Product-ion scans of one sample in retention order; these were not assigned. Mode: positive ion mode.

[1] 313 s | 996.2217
# M/Z	Height
183.1491	564
211.1440	380
226.1192	999
268.1301	379
286.1409	379
323.1723	356
327.1646	183
354.1759	356
381.2128	276
399.2274	195
436.2534	255
453.2472	180
511.2879	220
624.3738	246

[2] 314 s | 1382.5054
# M/Z	Height
211.1441	316
226.1170	426
244.1662	349
268.1655	552
318.1453	486
410.2400	800
566.3306	324
578.2950	412
682.8688	420
736.3658	369
961.4790	323
1167.6093	385
1363.7277	999
1364.7230	724

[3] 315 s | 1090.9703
# M/Z	Height
183.1481	608
211.1472	445
226.1186	999
268.1294	390
286.1404	275
323.1720	263
327.1668	262
354.1759	461
381.2123	396
399.2250	303
436.2534	398
453.2439	302
511.2867	240
624.3757	276

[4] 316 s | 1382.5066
# M/Z	Height
169.0957	392
226.1155	645
268.1668	425
367.2313	391
410.2389	665
465.2189	474
480.3180	395
566.3296	479
578.2981	423
736.3621	604
1167.6056	463
1284.6987	390
1363.7185	999
1364.7333	761

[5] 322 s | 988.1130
# M/Z	Height
115.0859	185
169.1327	200
183.1499	459
198.1251	209
211.1440	397
226.1188	999
339.2035	186
354.1755	208
436.2581	226
453.2461	185
507.2152	196
511.2857	197
624.3652	288
640.3765	193

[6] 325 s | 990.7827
# M/Z	Height
101.0726	243
183.1488	577
211.1454	571
217.1321	180
226.1188	999
227.1199	185
252.1118	180
323.1682	263
324.2284	151
354.1756	418
388.1650	208
453.2470	197
454.2348	155
697.3626	182

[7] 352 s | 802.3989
# M/Z	Height
95.0866	60
151.0072	43
165.1264	36
220.0384	153
221.0378	35
250.0466	38
337.2743	999
337.3487	35
338.2796	206
339.2813	37
437.1919	43
453.2300	40
466.1414	43
556.2975	166

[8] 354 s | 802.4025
# M/Z	Height
153.0133	87
220.0400	331
221.0479	99
243.1133	116
250.0477	158
268.0527	120
309.1574	84
321.1868	90
337.2751	999
337.3197	154
338.2764	276
339.2769	122
527.9581	82
556.3245	87

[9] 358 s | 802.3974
# M/Z	Height
122.0610	82
140.0692	96
152.0719	98
188.0900	177
220.0367	184
294.0721	103
337.2747	999
338.2766	325
538.2930	112
539.3044	93
556.3041	981
557.3032	262
586.3152	202
604.3245	106

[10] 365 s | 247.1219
# M/Z	Height
96.9941	72
110.9745	70
124.0834	90
136.9294	79
165.0472	75
165.0717	69
211.0968	281
212.1098	173
229.0773	87
229.1115	502
231.0528	76
236.0649	86
245.1096	74
247.1200	999

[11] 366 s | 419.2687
# M/Z	Height
211.1003	106
229.1102	154
247.1211	580
248.1234	76
265.1323	999
266.1365	86
267.1355	31
283.1425	130
401.2558	35
419.2678	40

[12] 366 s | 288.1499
# M/Z	Height
211.0983	146
229.1120	213
247.1201	484
248.1205	54
249.1475	36
265.1320	999
266.1347	138
283.1431	121

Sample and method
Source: Homo sapiens
Acquired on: maXis
Material: breast milk
Method: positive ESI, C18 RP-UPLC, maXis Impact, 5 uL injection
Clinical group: healthy
Extract: methanol-water (4:1)
Accession: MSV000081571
